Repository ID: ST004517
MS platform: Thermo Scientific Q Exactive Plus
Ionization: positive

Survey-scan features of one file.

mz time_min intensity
726.353 9.83 9.1e5
782.473 9.83 8.1e5
524.981 9.84 8.4e5
519.306 9.84 7.3e5
517.645 9.85 2.3e6
598.353 9.85 2.1e6
506.293 9.85 8.7e5
511.969 9.85 8.5e5
500.619 9.85 7.7e5
432.186 9.85 7.1e5
589.840 9.85 6.7e5
819.510 9.87 1.4e6
365.204 9.87 1.3e6
356.691 9.87 7.2e5
409.231 9.88 6.7e5
530.985 9.89 3.3e6
536.660 9.89 3.2e6
525.309 9.89 2.6e6
442.316 9.89 1.4e6
429.605 9.89 9.5e5
804.486 9.89 7.7e5
371.258 9.89 7.5e5
389.268 9.89 6.3e5
800.426 9.91 3.6e6
626.876 9.91 2.2e6
618.363 9.91 1.3e6
261.112 9.91 9.6e5
539.657 9.91 8.6e5
533.982 9.91 7.2e5
296.149 9.91 6.3e5
783.400 9.91 5.2e5
550.000 9.92 4.6e6
532.320 9.92 2.3e6
526.644 9.92 1.0e6
520.969 9.92 8.9e5
515.294 9.92 6.8e5
451.269 9.93 1.2e6
841.523 9.93 8.1e5
293.196 9.93 7.2e5
611.853 9.93 6.8e5
620.366 9.95 1.9e6
770.379 9.95 8.7e5
551.335 9.96 3.4e6
545.660 9.96 3.1e6
539.985 9.96 2.3e6
826.499 9.96 6.8e5
522.304 9.96 5.4e5
546.353 9.98 1.5e6
541.320 9.98 7.8e5
554.332 9.98 5.9e5
657.403 9.99 3.6e6
564.676 9.99 3.6e6
444.280 9.99 3.3e6
546.995 9.99 2.2e6
648.890 9.99 1.2e6
438.605 9.99 1.0e6
863.536 9.99 9.5e5
640.376 9.99 8.6e5
428.016 9.99 8.2e5
378.704 9.99 8.0e5
535.644 9.99 7.7e5
428.267 9.99 7.2e5
424.010 9.99 7.2e5
423.759 9.99 6.6e5
536.979 9.99 6.1e5
387.217 10.00 1.8e6
476.212 10.00 7.2e5
529.969 10.00 6.0e5
432.929 10.00 5.8e5
431.244 10.02 3.3e6
844.452 10.02 2.8e6
422.730 10.02 1.8e6
414.217 10.02 1.2e6
566.011 10.03 3.0e6
560.336 10.03 2.9e6
554.660 10.03 2.4e6
642.379 10.03 1.6e6
633.866 10.03 5.5e5
434.265 10.03 5.2e5
590.702 10.04 4.5e6
585.026 10.04 4.5e6
579.351 10.04 3.4e6
439.022 10.04 1.3e6
451.792 10.04 1.3e6
435.016 10.04 1.3e6
434.765 10.04 1.2e6
452.043 10.04 1.2e6
439.273 10.04 1.1e6
443.529 10.04 9.7e5
443.279 10.04 8.9e5
305.186 10.04 8.1e5
555.995 10.04 7.9e5
447.535 10.04 7.2e5
447.786 10.04 6.6e5
885.549 10.04 6.5e5
569.007 10.04 5.7e5
561.671 10.05 2.1e6
537.389 10.05 1.2e6
473.283 10.05 1.0e6
550.319 10.05 8.6e5
